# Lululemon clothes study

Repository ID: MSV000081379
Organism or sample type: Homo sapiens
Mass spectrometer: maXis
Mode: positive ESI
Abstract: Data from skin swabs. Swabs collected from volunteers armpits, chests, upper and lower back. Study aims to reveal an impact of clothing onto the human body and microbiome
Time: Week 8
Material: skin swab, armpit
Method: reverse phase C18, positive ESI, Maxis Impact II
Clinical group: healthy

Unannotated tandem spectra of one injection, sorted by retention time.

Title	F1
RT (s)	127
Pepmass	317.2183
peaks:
{99.043, 179}
{127.085, 169}
{143.109, 200}
{171.149, 241}
{172.111, 297}
{183.010, 215}
{189.133, 184}
{200.101, 184}
{200.140, 184}
{201.109, 169}
{228.091, 169}
{282.178, 456}
{295.093, 184}
{317.219, 999}

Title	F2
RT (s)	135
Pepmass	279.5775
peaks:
{114.089, 262}
{134.996, 262}
{153.055, 444}
{183.072, 254}
{185.083, 650}
{186.034, 301}
{187.049, 270}
{189.048, 262}
{221.030, 262}
{259.027, 293}
{268.072, 999}
{268.712, 301}
{277.051, 270}
{277.074, 951}

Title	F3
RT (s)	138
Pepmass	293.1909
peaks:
{102.091, 150}
{123.119, 232}
{145.045, 164}
{145.086, 140}
{193.059, 135}
{193.136, 507}
{202.107, 599}
{244.067, 174}
{257.018, 154}
{257.101, 145}
{263.094, 140}
{274.071, 309}
{276.257, 154}
{293.194, 999}

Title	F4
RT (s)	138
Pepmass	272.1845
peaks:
{91.033, 92}
{120.081, 88}
{123.113, 95}
{125.097, 88}
{133.051, 131}
{147.977, 92}
{164.078, 92}
{167.106, 98}
{171.119, 95}
{187.060, 95}
{202.057, 102}
{255.036, 118}
{256.119, 98}
{272.185, 999}

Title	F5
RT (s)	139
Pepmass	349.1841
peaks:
{86.095, 73}
{120.011, 60}
{120.079, 62}
{163.108, 64}
{195.050, 112}
{212.079, 75}
{230.107, 73}
{265.091, 62}
{269.113, 90}
{284.093, 66}
{284.191, 73}
{297.112, 62}
{312.132, 84}
{349.185, 999}

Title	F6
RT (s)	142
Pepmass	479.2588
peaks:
{165.023, 124}
{194.050, 132}
{209.121, 128}
{211.136, 124}
{233.080, 132}
{237.125, 113}
{251.128, 999}
{252.126, 302}
{267.120, 336}
{323.053, 121}
{333.120, 113}
{381.853, 140}
{394.122, 128}
{473.942, 128}

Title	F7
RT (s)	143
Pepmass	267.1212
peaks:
{123.040, 143}
{137.094, 205}
{183.096, 143}
{189.122, 199}
{201.118, 230}
{212.095, 143}
{212.141, 155}
{222.151, 124}
{226.119, 130}
{249.072, 168}
{249.116, 217}
{249.147, 174}
{250.110, 149}
{267.122, 999}

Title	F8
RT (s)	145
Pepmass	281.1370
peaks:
{97.101, 148}
{129.992, 111}
{139.049, 200}
{151.062, 96}
{176.982, 100}
{181.003, 111}
{200.133, 104}
{227.871, 122}
{228.036, 100}
{242.020, 148}
{263.145, 126}
{263.905, 100}
{265.141, 274}
{281.136, 999}

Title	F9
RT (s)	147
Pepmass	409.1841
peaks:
{109.029, 333}
{125.045, 201}
{141.053, 276}
{165.049, 201}
{177.051, 220}
{196.050, 276}
{201.112, 245}
{275.130, 201}
{278.160, 553}
{326.059, 232}
{349.185, 207}
{383.208, 214}
{407.181, 201}
{409.185, 999}

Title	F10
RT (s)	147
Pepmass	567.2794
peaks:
{113.070, 237}
{181.049, 999}
{182.053, 237}
{204.126, 250}
{229.118, 244}
{259.142, 237}
{283.113, 287}
{307.122, 368}
{339.167, 350}
{369.183, 356}
{484.175, 287}
{493.169, 250}
{550.258, 244}
{567.276, 262}

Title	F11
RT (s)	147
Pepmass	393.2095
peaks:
{116.073, 29}
{117.108, 33}
{120.068, 30}
{130.050, 30}
{156.081, 29}
{177.163, 29}
{186.081, 29}
{199.079, 36}
{219.063, 38}
{253.085, 30}
{281.081, 32}
{335.312, 34}
{391.158, 40}
{393.210, 999}

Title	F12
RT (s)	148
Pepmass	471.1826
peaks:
{104.107, 178}
{182.157, 146}
{187.104, 151}
{233.047, 138}
{267.122, 133}
{267.157, 222}
{275.126, 138}
{283.078, 133}
{300.154, 142}
{320.114, 151}
{348.019, 151}
{396.146, 151}
{406.150, 151}
{471.186, 999}

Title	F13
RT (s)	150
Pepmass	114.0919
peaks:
{97.068, 144}
{114.091, 999}

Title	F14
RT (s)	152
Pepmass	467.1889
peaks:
{84.080, 42}
{91.037, 42}
{153.128, 41}
{167.071, 41}
{176.144, 46}
{201.085, 42}
{265.069, 49}
{283.161, 59}
{288.099, 47}
{289.097, 49}
{365.124, 50}
{464.178, 52}
{464.680, 70}
{467.191, 999}

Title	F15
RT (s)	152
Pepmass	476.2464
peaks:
{151.038, 659}
{181.054, 679}
{191.091, 619}
{215.142, 639}
{216.128, 799}
{235.146, 639}
{241.145, 839}
{243.135, 639}
{262.128, 959}
{263.156, 599}
{335.123, 639}
{388.164, 679}
{401.129, 859}
{476.250, 999}

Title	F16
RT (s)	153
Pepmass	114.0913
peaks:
{79.055, 109}
{114.092, 999}

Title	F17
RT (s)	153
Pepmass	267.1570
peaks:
{118.085, 139}
{129.054, 143}
{142.999, 177}
{179.153, 124}
{189.089, 148}
{195.092, 124}
{205.074, 129}
{209.043, 129}
{218.105, 120}
{222.070, 158}
{224.116, 148}
{248.030, 163}
{249.145, 172}
{267.155, 999}

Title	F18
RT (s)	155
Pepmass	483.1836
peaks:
{137.060, 193}
{158.118, 119}
{199.188, 137}
{251.088, 119}
{277.111, 161}
{285.117, 152}
{297.066, 125}
{298.197, 146}
{315.118, 119}
{325.038, 137}
{329.137, 140}
{420.259, 134}
{473.698, 122}
{483.186, 999}

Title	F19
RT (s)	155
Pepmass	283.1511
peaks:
{95.078, 135}
{98.974, 157}
{125.061, 153}
{130.086, 161}
{135.080, 144}
{172.060, 144}
{179.071, 140}
{220.033, 161}
{243.149, 157}
{247.136, 257}
{262.138, 144}
{265.139, 319}
{281.156, 144}
{283.150, 999}

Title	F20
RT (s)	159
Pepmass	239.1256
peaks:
{95.055, 291}
{120.076, 281}
{125.095, 318}
{139.076, 327}
{155.095, 336}
{162.087, 291}
{163.075, 291}
{177.089, 272}
{193.125, 291}
{199.096, 372}
{209.095, 372}
{221.123, 363}
{223.137, 436}
{239.125, 999}

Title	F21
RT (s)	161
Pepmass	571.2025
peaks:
{172.123, 160}
{181.048, 999}
{199.061, 251}
{205.083, 164}
{239.085, 241}
{257.135, 164}
{295.115, 175}
{319.122, 168}
{325.095, 146}
{325.169, 314}
{339.171, 193}
{343.106, 328}
{395.163, 160}
{454.242, 157}

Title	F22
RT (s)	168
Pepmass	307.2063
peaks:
{99.043, 619}
{111.080, 519}
{139.039, 779}
{139.060, 519}
{146.064, 539}
{193.178, 639}
{202.083, 639}
{202.113, 599}
{223.105, 699}
{258.806, 599}
{266.084, 579}
{289.154, 519}
{291.137, 999}
{299.058, 579}

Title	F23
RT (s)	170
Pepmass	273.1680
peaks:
{85.030, 134}
{85.063, 95}
{110.097, 134}
{121.030, 95}
{141.058, 138}
{196.050, 91}
{213.094, 91}
{228.081, 122}
{230.134, 107}
{240.048, 118}
{248.090, 95}
{255.103, 99}
{256.204, 95}
{273.166, 999}

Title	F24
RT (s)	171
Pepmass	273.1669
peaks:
{141.065, 72}
{164.160, 77}
{174.096, 77}
{191.080, 77}
{230.128, 77}
{231.293, 79}
{239.192, 67}
{240.126, 69}
{245.192, 87}
{255.122, 117}
{255.170, 67}
{255.205, 67}
{256.900, 69}
{273.168, 999}

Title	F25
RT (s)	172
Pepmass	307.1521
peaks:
{93.070, 134}
{139.076, 152}
{157.106, 134}
{201.005, 147}
{213.164, 147}
{223.108, 147}
{225.105, 170}
{250.124, 143}
{258.076, 166}
{267.086, 157}
{279.703, 203}
{286.064, 175}
{291.156, 152}
{307.155, 999}

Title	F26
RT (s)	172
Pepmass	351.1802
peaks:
{113.083, 237}
{116.060, 298}
{143.112, 280}
{151.045, 254}
{169.116, 289}
{181.054, 228}
{191.114, 245}
{249.039, 263}
{307.143, 245}
{315.148, 272}
{317.188, 272}
{333.157, 263}
{337.376, 254}
{351.180, 999}

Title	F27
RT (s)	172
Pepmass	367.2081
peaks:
{143.112, 99}
{162.064, 103}
{175.072, 129}
{184.133, 116}
{189.158, 106}
{218.126, 417}
{235.101, 116}
{236.139, 999}
{237.144, 294}
{266.078, 109}
{277.068, 162}
{365.143, 119}
{365.191, 172}
{367.208, 351}

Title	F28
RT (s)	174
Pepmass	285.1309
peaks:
{114.097, 75}
{124.118, 68}
{131.087, 75}
{145.086, 92}
{182.057, 89}
{187.144, 89}
{205.068, 65}
{212.132, 82}
{217.074, 77}
{233.162, 94}
{265.149, 72}
{267.161, 75}
{277.061, 70}
{285.128, 999}

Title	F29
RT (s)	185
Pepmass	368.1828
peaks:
{133.102, 465}
{137.083, 289}
{145.079, 289}
{172.089, 333}
{191.144, 806}
{209.155, 623}
{218.130, 535}
{236.103, 465}
{236.138, 999}
{310.159, 289}
{331.184, 298}
{348.231, 316}
{349.173, 298}
{350.173, 316}

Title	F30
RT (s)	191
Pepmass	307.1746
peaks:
{99.083, 35}
{107.066, 41}
{112.850, 33}
{113.060, 999}
{114.063, 102}
{163.113, 47}
{182.052, 35}
{187.073, 44}
{206.122, 34}
{225.117, 42}
{229.169, 36}
{255.081, 35}
{273.121, 33}
{291.133, 99}

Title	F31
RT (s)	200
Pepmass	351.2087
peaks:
{105.037, 216}
{113.063, 230}
{114.061, 216}
{156.061, 230}
{181.051, 223}
{195.064, 236}
{252.163, 344}
{255.106, 257}
{275.132, 230}
{303.090, 257}
{333.160, 230}
{341.072, 236}
{341.116, 216}
{351.211, 999}

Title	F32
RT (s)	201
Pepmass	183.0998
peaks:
{83.048, 215}
{97.101, 231}
{97.970, 198}
{109.107, 289}
{111.082, 264}
{113.961, 198}
{125.065, 206}
{152.104, 215}
{160.971, 256}
{161.074, 231}
{161.099, 239}
{179.020, 248}
{179.124, 223}
{183.098, 999}

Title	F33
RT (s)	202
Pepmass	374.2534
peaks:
{97.067, 135}
{98.059, 127}
{137.061, 123}
{144.103, 151}
{145.058, 147}
{168.079, 190}
{183.059, 127}
{188.085, 135}
{233.077, 131}
{241.117, 131}
{297.167, 147}
{341.187, 147}
{356.176, 135}
{374.252, 999}

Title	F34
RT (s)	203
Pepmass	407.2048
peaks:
{85.065, 284}
{165.087, 392}
{173.026, 254}
{246.150, 261}
{249.140, 269}
{274.934, 269}
{326.085, 384}
{329.170, 300}
{342.129, 284}
{373.232, 338}
{405.189, 277}
{405.232, 323}
{405.263, 277}
{407.203, 999}

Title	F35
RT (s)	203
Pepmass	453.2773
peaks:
{133.028, 194}
{187.057, 225}
{215.110, 212}
{255.071, 200}
{267.156, 250}
{273.072, 212}
{316.164, 206}
{332.169, 237}
{336.126, 269}
{411.125, 212}
{435.267, 256}
{451.212, 287}
{451.264, 468}
{453.282, 999}

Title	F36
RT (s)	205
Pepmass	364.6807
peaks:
{92.018, 287}
{99.047, 268}
{167.071, 509}
{184.089, 379}
{212.176, 287}
{213.181, 314}
{228.133, 342}
{234.161, 268}
{251.128, 999}
{299.206, 287}
{309.169, 444}
{335.189, 278}
{349.203, 370}
{363.177, 574}

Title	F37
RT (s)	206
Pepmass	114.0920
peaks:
{114.072, 253}
{114.093, 999}

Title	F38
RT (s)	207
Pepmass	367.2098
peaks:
{99.043, 188}
{111.084, 218}
{159.081, 206}
{179.036, 200}
{184.073, 315}
{199.098, 194}
{209.113, 182}
{256.141, 230}
{347.176, 212}
{350.191, 254}
{360.659, 188}
{365.189, 472}
{365.235, 266}
{367.213, 999}

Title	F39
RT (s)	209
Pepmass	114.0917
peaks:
{114.092, 999}

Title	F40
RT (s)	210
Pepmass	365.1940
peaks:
{95.053, 269}
{104.110, 407}
{120.081, 227}
{184.077, 324}
{195.111, 262}
{208.020, 220}
{267.159, 248}
{322.112, 220}
{345.187, 276}
{349.196, 310}
{363.125, 241}
{363.175, 262}
{363.204, 234}
{365.196, 999}

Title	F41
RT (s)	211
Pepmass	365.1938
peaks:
{128.119, 280}
{137.057, 280}
{153.058, 350}
{173.123, 320}
{175.038, 310}
{188.096, 300}
{265.107, 280}
{267.164, 300}
{285.037, 350}
{326.239, 300}
{327.099, 300}
{350.083, 390}
{357.089, 290}
{365.190, 999}

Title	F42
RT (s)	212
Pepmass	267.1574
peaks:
{96.079, 156}
{121.104, 193}
{125.059, 193}
{172.089, 166}
{175.080, 151}
{213.109, 156}
{222.086, 193}
{239.118, 161}
{248.091, 161}
{249.118, 146}
{249.144, 135}
{250.150, 140}
{251.231, 161}
{267.156, 999}

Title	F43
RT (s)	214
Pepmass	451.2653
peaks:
{173.097, 130}
{182.160, 138}
{184.041, 158}
{246.028, 211}
{313.087, 154}
{333.180, 146}
{335.228, 158}
{337.197, 175}
{347.105, 150}
{404.157, 142}
{413.225, 150}
{435.294, 142}
{449.251, 187}
{451.266, 999}

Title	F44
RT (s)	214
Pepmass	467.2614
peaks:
{123.085, 196}
{181.051, 169}
{251.126, 344}
{271.121, 185}
{288.092, 185}
{307.159, 185}
{315.127, 174}
{325.158, 206}
{351.175, 180}
{361.685, 185}
{393.234, 180}
{465.246, 719}
{465.289, 227}
{467.261, 999}

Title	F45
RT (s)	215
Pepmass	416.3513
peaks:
{95.084, 66}
{161.067, 66}
{177.054, 66}
{181.086, 66}
{183.099, 72}
{184.073, 74}
{268.037, 72}
{279.097, 68}
{329.090, 74}
{330.107, 78}
{368.201, 68}
{369.109, 72}
{379.230, 97}
{416.353, 999}

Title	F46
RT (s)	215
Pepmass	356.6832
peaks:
{97.018, 262}
{161.107, 288}
{180.144, 296}
{184.070, 999}
{209.075, 262}
{219.139, 279}
{223.098, 330}
{235.167, 262}
{258.108, 398}
{285.151, 330}
{297.153, 271}
{347.676, 305}
{353.123, 313}
{355.143, 296}

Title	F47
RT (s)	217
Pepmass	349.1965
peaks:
{97.089, 252}
{99.047, 366}
{107.049, 244}
{109.051, 235}
{109.105, 260}
{135.112, 341}
{174.057, 276}
{189.127, 292}
{209.159, 252}
{233.080, 284}
{261.070, 268}
{297.218, 244}
{313.161, 577}
{349.199, 999}

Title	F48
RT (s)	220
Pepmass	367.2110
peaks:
{83.051, 275}
{117.090, 688}
{135.086, 311}
{165.091, 253}
{166.097, 253}
{175.130, 405}
{176.149, 413}
{183.077, 268}
{189.091, 384}
{317.109, 268}
{319.237, 297}
{347.183, 268}
{365.198, 565}
{367.211, 999}

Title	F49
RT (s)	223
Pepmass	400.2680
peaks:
{99.082, 36}
{149.129, 45}
{183.100, 43}
{197.155, 50}
{198.159, 29}
{207.073, 34}
{221.152, 31}
{239.164, 40}
{245.143, 33}
{349.205, 39}
{363.011, 29}
{365.252, 32}
{383.243, 34}
{400.269, 999}

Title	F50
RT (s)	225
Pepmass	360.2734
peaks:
{85.039, 64}
{95.086, 71}
{101.059, 73}
{105.107, 69}
{111.080, 79}
{179.052, 141}
{214.150, 87}
{283.189, 139}
{313.140, 71}
{320.117, 69}
{325.209, 71}
{327.212, 112}
{345.203, 75}
{360.274, 999}

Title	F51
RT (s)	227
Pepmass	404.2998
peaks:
{85.031, 138}
{91.054, 96}
{145.053, 131}
{157.101, 154}
{171.116, 93}
{189.111, 96}
{208.071, 118}
{225.112, 93}
{249.114, 118}
{309.216, 93}
{314.053, 115}
{388.232, 96}
{402.276, 112}
{404.302, 999}

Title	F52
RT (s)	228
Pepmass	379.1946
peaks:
{91.055, 208}
{133.099, 303}
{149.113, 191}
{157.100, 281}
{159.124, 202}
{161.129, 202}
{166.094, 219}
{181.083, 191}
{192.075, 225}
{255.074, 196}
{281.231, 365}
{282.223, 286}
{361.157, 202}
{379.196, 999}

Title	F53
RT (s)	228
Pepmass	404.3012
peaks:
{102.091, 252}
{184.068, 236}
{198.153, 305}
{199.094, 275}
{222.148, 252}
{231.121, 252}
{276.091, 282}
{315.081, 252}
{317.181, 267}
{361.192, 236}
{369.191, 336}
{370.233, 313}
{402.286, 999}
{404.299, 793}

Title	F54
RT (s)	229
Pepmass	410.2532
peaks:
{85.025, 253}
{133.099, 253}
{139.072, 224}
{157.097, 253}
{162.056, 253}
{170.081, 391}
{177.038, 239}
{183.067, 290}
{185.077, 268}
{227.057, 224}
{267.156, 224}
{349.190, 232}
{375.254, 340}
{410.250, 999}

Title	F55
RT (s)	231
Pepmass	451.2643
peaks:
{97.063, 125}
{99.045, 132}
{189.114, 143}
{245.136, 272}
{249.108, 143}
{279.167, 129}
{295.136, 129}
{337.174, 136}
{393.221, 191}
{399.246, 129}
{433.221, 140}
{449.221, 191}
{449.252, 257}
{451.263, 999}

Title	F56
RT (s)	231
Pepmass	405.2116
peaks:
{125.097, 485}
{163.114, 366}
{189.092, 376}
{199.100, 554}
{223.092, 376}
{227.131, 772}
{231.124, 425}
{250.093, 356}
{251.165, 366}
{369.195, 811}
{385.217, 475}
{387.202, 999}
{388.202, 653}
{403.233, 416}

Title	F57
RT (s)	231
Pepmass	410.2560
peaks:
{113.068, 215}
{115.071, 190}
{122.073, 184}
{147.115, 184}
{169.134, 368}
{183.072, 227}
{190.125, 184}
{193.122, 184}
{203.086, 196}
{330.135, 276}
{335.078, 196}
{370.118, 184}
{391.195, 208}
{410.255, 999}

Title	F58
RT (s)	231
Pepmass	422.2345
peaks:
{125.099, 680}
{133.028, 744}
{153.093, 701}
{167.115, 872}
{218.141, 914}
{227.125, 765}
{239.111, 701}
{245.140, 701}
{248.166, 744}
{257.194, 701}
{295.093, 786}
{363.178, 723}
{387.193, 999}
{396.704, 786}

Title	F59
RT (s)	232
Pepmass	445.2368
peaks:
{99.083, 346}
{147.113, 232}
{179.032, 251}
{179.095, 415}
{181.078, 258}
{181.121, 283}
{213.079, 339}
{233.078, 276}
{242.064, 239}
{251.196, 333}
{267.192, 314}
{429.227, 264}
{431.234, 270}
{445.232, 999}

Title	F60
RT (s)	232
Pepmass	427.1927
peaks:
{105.068, 120}
{123.047, 132}
{135.114, 156}
{167.145, 144}
{195.119, 140}
{209.026, 132}
{209.077, 173}
{220.086, 140}
{265.103, 128}
{275.125, 165}
{394.236, 136}
{410.179, 144}
{425.213, 999}
{427.193, 481}
